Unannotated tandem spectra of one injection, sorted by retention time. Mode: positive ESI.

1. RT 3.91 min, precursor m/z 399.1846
```text
(193.0666 19.7)
(211.0856 64.9)
(229.0886 100.0)
(230.0917 13.5)
(231.0878 13.3)
(247.0997 94.5)
(248.1026 18.7)
(249.0974 17.9)
(381.1709 16.0)
(399.1866 16.4)
```

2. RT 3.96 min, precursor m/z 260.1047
```text
(107.0446 100.0)
(119.0166 17.7)
(137.0280 13.0)
(143.0202 11.1)
(145.0985 14.3)
(161.0243 32.5)
(207.0303 12.2)
(219.0515 15.0)
(233.0629 10.8)
(233.1213 14.6)
```

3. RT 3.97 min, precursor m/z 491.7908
```text
(89.0550 31.4)
(133.0821 100.0)
(175.0961 22.5)
(177.1083 61.1)
(178.1189 18.0)
(181.0442 22.7)
(196.0793 19.2)
(239.1502 18.2)
(265.1413 19.8)
(337.1034 26.7)
```

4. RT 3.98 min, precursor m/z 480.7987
```text
(89.0543 30.6)
(107.0441 50.6)
(133.0785 34.6)
(147.0790 14.5)
(173.0549 15.4)
(177.1090 57.3)
(187.1082 100.0)
(281.1530 18.1)
(337.1009 19.8)
(479.2463 24.2)
```

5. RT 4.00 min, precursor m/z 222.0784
```text
(77.0362 7.5)
(105.0288 43.8)
(106.0345 10.4)
(121.0309 8.4)
(149.0549 9.8)
(181.0326 14.7)
(199.0421 100.0)
(200.0447 25.4)
(201.0364 8.6)
(207.0479 9.5)
```

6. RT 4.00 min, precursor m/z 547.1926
```text
(181.0460 8.7)
(233.0751 13.9)
(337.1027 100.0)
(338.1060 18.5)
(339.1067 2.4)
```

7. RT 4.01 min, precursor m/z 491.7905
```text
(181.0464 48.9)
(233.0737 12.7)
(267.0521 24.4)
(279.0692 46.0)
(280.0712 15.4)
(281.0664 15.3)
(285.0616 28.0)
(303.0271 23.1)
(388.1081 100.0)
(389.1110 13.5)
```

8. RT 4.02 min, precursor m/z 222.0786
```text
(105.0294 49.4)
(149.0582 10.0)
(163.0213 10.3)
(165.0567 4.2)
(181.0297 24.3)
(183.0314 8.4)
(199.0421 100.0)
(200.0459 19.6)
(201.0413 20.4)
(207.0483 5.4)
```

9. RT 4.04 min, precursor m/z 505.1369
```text
(160.9875 19.0)
(197.0088 27.0)
(215.0199 96.6)
(249.0397 27.7)
(267.0543 56.2)
(285.0619 100.0)
(293.1351 14.9)
(295.0462 66.4)
(295.1491 31.2)
(313.0576 60.2)
```

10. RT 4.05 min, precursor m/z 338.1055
```text
(105.0289 76.9)
(145.0121 16.3)
(160.9872 22.1)
(178.9991 29.6)
(181.0350 22.2)
(197.0088 31.3)
(199.0417 15.5)
(215.0209 100.0)
(216.0265 20.8)
(285.0664 16.9)
```

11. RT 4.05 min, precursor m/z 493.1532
```text
(181.0478 39.1)
(233.0741 36.4)
(267.0534 64.3)
(281.0676 20.8)
(281.1653 22.0)
(283.1492 19.7)
(285.0188 24.5)
(285.0637 100.0)
(303.0283 82.1)
(388.1065 32.7)
```

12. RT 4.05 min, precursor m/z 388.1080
```text
(105.0294 27.5)
(149.0557 19.8)
(181.0439 8.7)
(197.0119 9.0)
(215.0197 24.2)
(267.0509 48.3)
(268.0532 17.0)
(282.0804 100.0)
(285.0612 48.0)
(371.0837 10.0)
```

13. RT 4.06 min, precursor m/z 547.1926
```text
(181.0465 3.3)
(233.0760 14.7)
(337.1020 100.0)
(338.1056 17.9)
(339.1085 3.6)
```

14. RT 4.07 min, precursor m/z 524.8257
```text
(133.0819 11.7)
(177.1078 10.6)
(181.0449 100.0)
(185.0763 14.5)
(199.1205 9.8)
(230.0654 8.9)
(233.0735 18.4)
(317.1242 12.1)
(325.0878 21.9)
(343.0901 10.0)
```

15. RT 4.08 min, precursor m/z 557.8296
```text
(89.0556 55.3)
(131.0672 23.6)
(133.0817 100.0)
(166.0890 24.6)
(177.1090 66.0)
(221.1346 55.6)
(283.1715 60.1)
(337.1008 36.1)
(349.1977 31.7)
(365.0193 61.3)
```

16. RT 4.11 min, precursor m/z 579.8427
```text
(87.0380 15.1)
(133.0828 100.0)
(177.1075 39.5)
(221.1360 14.8)
(265.1351 25.4)
(267.1552 29.2)
(337.1021 82.4)
(338.1048 24.9)
(365.1395 28.9)
(366.1367 36.5)
```

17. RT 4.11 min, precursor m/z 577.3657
```text
(113.0550 3.3)
(133.0813 12.5)
(177.1070 10.0)
(233.0750 5.0)
(261.1101 6.5)
(337.1014 23.0)
(338.1072 8.2)
(365.1333 100.0)
(366.1378 26.4)
(367.1372 4.0)
```

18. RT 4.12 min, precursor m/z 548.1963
```text
(233.0752 13.1)
(337.1021 100.0)
(338.1050 22.5)
(339.1105 4.2)
```

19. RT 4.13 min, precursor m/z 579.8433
```text
(133.0821 35.4)
(177.1111 14.5)
(263.0854 18.0)
(265.1381 19.0)
(267.1535 26.3)
(268.1606 16.7)
(337.1047 100.0)
(338.1046 32.5)
(365.1346 14.9)
(367.1378 21.0)
```

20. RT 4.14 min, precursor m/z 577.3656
```text
(133.0816 7.0)
(177.1105 8.4)
(233.0757 5.2)
(261.1080 8.3)
(263.0864 9.6)
(337.1026 49.6)
(338.1032 7.7)
(365.1341 100.0)
(366.1382 25.5)
(367.1403 5.7)
```

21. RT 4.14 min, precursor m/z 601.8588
```text
(131.0670 14.1)
(133.0827 100.0)
(177.1095 70.6)
(210.1111 14.6)
(221.1376 17.9)
(244.1511 13.9)
(309.1878 18.3)
(337.1015 13.8)
(365.1356 62.3)
(407.0520 15.9)
```

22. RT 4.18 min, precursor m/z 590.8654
```text
(181.0475 4.8)
(251.1568 9.4)
(277.1025 100.0)
(277.1441 6.9)
(278.1043 10.5)
(279.1453 4.4)
(337.1024 15.9)
(338.1060 5.7)
(365.1344 22.4)
(366.1347 3.9)
```

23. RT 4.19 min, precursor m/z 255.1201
```text
(82.9883 9.5)
(105.0286 100.0)
(105.0495 9.1)
(106.0294 12.3)
(137.0579 9.4)
(149.0574 30.3)
(158.0649 9.3)
(173.0455 12.8)
(191.0558 11.7)
(204.1280 10.1)
```

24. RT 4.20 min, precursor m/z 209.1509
```text
(77.0341 36.2)
(81.0659 18.2)
(105.0294 100.0)
(135.0416 8.3)
(164.0182 10.4)
(167.0315 10.4)
(173.0466 8.0)
(178.0859 8.4)
(192.0614 9.6)
(199.0368 8.5)
```

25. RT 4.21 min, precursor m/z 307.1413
```text
(145.0975 2.0)
(155.0343 11.6)
(156.0377 2.9)
(173.0443 16.0)
(191.0565 32.0)
(209.0672 100.0)
(210.0697 3.7)
(227.0790 6.4)
```

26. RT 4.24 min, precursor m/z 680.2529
```text
(337.1030 45.7)
(338.1047 8.9)
(365.1346 100.0)
(366.1374 21.1)
(367.1425 3.0)
```

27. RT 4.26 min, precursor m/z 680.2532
```text
(337.1020 50.3)
(338.1043 13.9)
(339.1090 2.1)
(365.1336 100.0)
(366.1373 25.4)
(367.1427 3.3)
```

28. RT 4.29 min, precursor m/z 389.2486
```text
(95.0840 11.7)
(107.0450 14.9)
(110.9688 11.0)
(126.0344 10.4)
(145.0942 12.9)
(149.0540 10.8)
(191.0533 14.9)
(215.0211 11.6)
(387.1954 10.0)
(389.2473 100.0)
```

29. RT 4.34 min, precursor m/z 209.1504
```text
(77.0345 14.4)
(90.0524 7.3)
(91.0444 17.6)
(97.9856 8.7)
(105.0299 100.0)
(107.0447 15.7)
(108.0478 7.6)
(149.0575 9.5)
(168.0775 9.7)
(181.0270 15.2)
```

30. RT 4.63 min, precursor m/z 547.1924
```text
(230.0577 2.2)
(233.0760 13.8)
(321.1279 2.6)
(337.0531 2.2)
(337.1026 100.0)
(337.1808 2.7)
(338.1052 15.8)
(338.1824 2.0)
(339.1058 3.2)
(387.0676 2.8)
```

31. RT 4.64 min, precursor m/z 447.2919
```text
(189.0535 13.0)
(215.0183 13.8)
(223.0875 9.2)
(235.1017 7.7)
(243.0623 7.8)
(273.1664 8.2)
(287.1194 7.4)
(330.1349 8.1)
(387.0786 7.6)
(447.2923 100.0)
```

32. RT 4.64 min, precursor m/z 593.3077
```text
(251.1597 7.2)
(277.1691 13.7)
(278.1801 5.2)
(287.0883 3.2)
(337.1028 25.4)
(347.0762 3.6)
(365.1345 100.0)
(366.1372 25.2)
(367.1374 8.4)
(396.2074 3.5)
```

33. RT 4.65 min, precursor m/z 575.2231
```text
(233.0777 11.7)
(234.0837 3.9)
(243.0922 5.2)
(261.1081 30.3)
(305.8895 4.3)
(337.1016 69.4)
(338.1047 14.5)
(365.1341 100.0)
(366.1355 28.3)
(367.1341 5.2)
```

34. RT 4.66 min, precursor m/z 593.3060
```text
(131.0686 3.8)
(251.1580 5.4)
(277.1006 3.8)
(277.1725 7.7)
(279.1576 5.1)
(337.0998 10.2)
(338.0998 5.1)
(365.1337 100.0)
(366.1367 26.8)
(367.1422 8.9)
```

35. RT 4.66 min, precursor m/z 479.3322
```text
(124.0908 9.8)
(129.0486 9.9)
(143.1047 10.3)
(233.1418 11.8)
(249.1463 11.6)
(251.1170 19.3)
(251.1580 100.0)
(252.1633 40.9)
(253.0923 12.0)
(373.0451 12.5)
```

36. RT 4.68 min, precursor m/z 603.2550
```text
(261.1069 18.0)
(262.1097 3.2)
(365.1345 100.0)
(366.1375 21.0)
(367.1381 3.8)
```

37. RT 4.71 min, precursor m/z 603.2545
```text
(145.0432 2.2)
(243.0940 2.2)
(261.1051 18.0)
(262.1114 2.4)
(365.1348 100.0)
(366.1370 20.4)
(367.1445 2.6)
```

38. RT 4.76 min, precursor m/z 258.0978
```text
(105.0288 100.0)
(106.0318 10.2)
(160.9898 3.5)
(163.0717 29.8)
(164.0725 7.6)
(178.9986 4.0)
(197.0085 10.9)
(215.0187 18.9)
(216.0210 3.6)
(233.0304 2.3)
```

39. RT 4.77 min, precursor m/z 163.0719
```text
(77.0354 26.3)
(78.0371 12.9)
(92.0475 3.3)
(105.0004 2.7)
(105.0286 100.0)
(106.0319 11.8)
(128.0549 4.2)
```

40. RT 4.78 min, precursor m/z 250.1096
```text
(105.0289 51.0)
(163.0195 13.8)
(163.0722 14.7)
(181.0302 9.8)
(199.0423 100.0)
(200.0432 14.2)
(201.0406 12.6)
(203.0533 10.1)
(221.0628 17.2)
(239.0729 53.5)
```

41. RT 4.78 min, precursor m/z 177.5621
```text
(91.0469 8.7)
(105.0283 100.0)
(106.0319 6.8)
(115.0025 7.2)
(130.9972 28.4)
(133.0111 8.2)
(149.0086 16.2)
(151.0248 17.1)
(167.0234 7.0)
(169.0351 22.2)
```

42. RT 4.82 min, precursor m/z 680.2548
```text
(163.0704 2.2)
(337.1026 52.6)
(338.1053 10.3)
(365.1330 100.0)
(366.1380 23.5)
(367.1380 3.9)
```

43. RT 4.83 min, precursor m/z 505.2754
```text
(207.1299 5.4)
(241.0731 6.5)
(261.1060 47.6)
(262.1074 13.8)
(263.1099 7.8)
(263.1624 6.2)
(265.1350 12.5)
(266.1839 6.6)
(267.1548 100.0)
(268.1563 20.3)
```

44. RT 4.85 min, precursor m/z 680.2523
```text
(261.1078 4.1)
(337.1025 42.1)
(338.1060 10.2)
(339.1116 2.6)
(365.1330 100.0)
(366.1360 18.9)
(367.1365 4.8)
(445.2353 4.1)
```

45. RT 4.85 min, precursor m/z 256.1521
```text
(105.0292 100.0)
(106.0333 8.5)
(151.0247 2.5)
(160.9886 11.5)
(163.0702 7.6)
(178.9971 7.5)
(197.0085 9.6)
(202.0099 3.1)
(215.0196 31.1)
(233.0324 5.9)
```

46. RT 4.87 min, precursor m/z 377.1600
```text
(105.0277 16.9)
(197.0086 13.5)
(197.0804 29.7)
(206.0851 11.5)
(209.0662 13.7)
(215.0195 45.4)
(258.0981 100.0)
(277.0713 17.1)
(295.0829 57.4)
(313.0929 40.5)
```

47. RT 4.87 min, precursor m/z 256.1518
```text
(105.0291 100.0)
(106.0324 11.7)
(160.9865 6.4)
(163.0683 6.3)
(178.9974 5.6)
(184.0021 4.1)
(197.0070 9.6)
(202.0112 7.0)
(215.0194 22.9)
(233.0339 4.6)
```

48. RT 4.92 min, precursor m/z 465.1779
```text
(105.0325 13.5)
(160.9892 14.9)
(163.0723 9.9)
(178.9980 11.6)
(197.0081 20.3)
(215.0208 100.0)
(295.0761 14.2)
(313.0963 14.9)
(387.1977 11.3)
(465.1739 12.0)
```

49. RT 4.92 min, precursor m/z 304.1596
```text
(105.0293 20.8)
(209.0634 40.3)
(215.0196 49.0)
(227.0545 27.9)
(239.0692 20.2)
(247.0830 21.8)
(263.0791 100.0)
(269.1049 29.4)
(281.0841 22.9)
(287.1062 24.1)
```

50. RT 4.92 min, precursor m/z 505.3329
```text
(215.0168 7.0)
(261.1057 17.7)
(263.1121 5.7)
(267.1548 79.5)
(268.1566 10.2)
(295.0887 5.9)
(371.2211 4.0)
(387.2114 4.7)
(465.1797 5.2)
(505.3333 100.0)
```

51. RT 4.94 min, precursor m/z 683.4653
```text
(337.1056 17.7)
(338.1047 9.8)
(353.2276 100.0)
(354.2312 18.0)
(365.1332 19.5)
(366.1353 20.2)
(367.1406 8.1)
(369.1916 6.2)
(371.2276 21.4)
(445.2345 7.3)
```

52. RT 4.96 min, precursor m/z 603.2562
```text
(259.0899 4.9)
(261.1078 20.7)
(262.1103 3.1)
(289.1378 2.3)
(337.1051 5.3)
(365.1355 100.0)
(366.1373 16.4)
(367.1372 2.8)
(369.1892 2.7)
```

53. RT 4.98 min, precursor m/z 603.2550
```text
(261.1066 26.7)
(262.1099 5.3)
(289.1327 3.6)
(290.1512 2.3)
(291.1516 2.4)
(291.1918 3.4)
(337.1036 8.7)
(365.1344 100.0)
(366.1359 22.2)
(367.1283 2.5)
```

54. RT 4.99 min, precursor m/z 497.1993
```text
(117.0663 4.4)
(259.0899 27.7)
(260.1006 10.1)
(261.1059 100.0)
(262.1123 18.6)
(317.1347 4.6)
(351.1901 5.1)
(377.1406 5.7)
(437.1835 10.6)
(497.1969 13.0)
```

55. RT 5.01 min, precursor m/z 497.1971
```text
(95.0428 8.7)
(117.0658 10.7)
(175.1086 9.8)
(245.1293 7.9)
(257.1184 7.5)
(259.0890 17.8)
(261.1079 100.0)
(262.1111 8.9)
(377.1621 10.8)
(497.2003 17.3)
```

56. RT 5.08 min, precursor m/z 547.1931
```text
(137.0466 2.2)
(195.0776 2.1)
(233.0722 16.3)
(259.0972 3.1)
(261.1089 4.4)
(337.1023 100.0)
(338.1053 17.8)
(339.1018 2.4)
(340.1012 2.3)
(521.2941 2.3)
```

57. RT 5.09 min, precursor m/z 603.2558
```text
(243.0886 3.0)
(259.0932 20.0)
(260.0958 5.9)
(261.1097 14.1)
(261.1612 2.4)
(263.1206 2.5)
(337.0926 5.1)
(365.1331 100.0)
(365.1941 2.6)
(366.1372 27.2)
```

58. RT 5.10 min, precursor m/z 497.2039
```text
(257.1218 7.0)
(259.0916 100.0)
(260.0993 15.9)
(261.1073 72.9)
(262.1180 12.6)
(263.1333 7.4)
(377.1556 10.8)
(437.1790 7.0)
(495.3361 6.8)
(497.2017 9.3)
```

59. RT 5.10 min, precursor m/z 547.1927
```text
(151.0724 2.1)
(233.0757 15.6)
(261.1079 2.3)
(262.1185 2.2)
(337.1029 100.0)
(338.1046 24.5)
(339.1066 7.6)
```

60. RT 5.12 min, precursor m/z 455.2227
```text
(149.0533 33.7)
(171.1020 37.1)
(189.1105 56.4)
(211.0885 48.9)
(229.0915 100.0)
(230.0888 50.2)
(245.1324 36.8)
(267.1133 40.9)
(285.0730 39.3)
(285.1188 62.3)
```

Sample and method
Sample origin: Homo sapiens
Instrument: maXis
Study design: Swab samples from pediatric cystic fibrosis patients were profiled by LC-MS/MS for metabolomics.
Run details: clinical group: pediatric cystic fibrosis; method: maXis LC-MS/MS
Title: Pediatric CF samples
MassIVE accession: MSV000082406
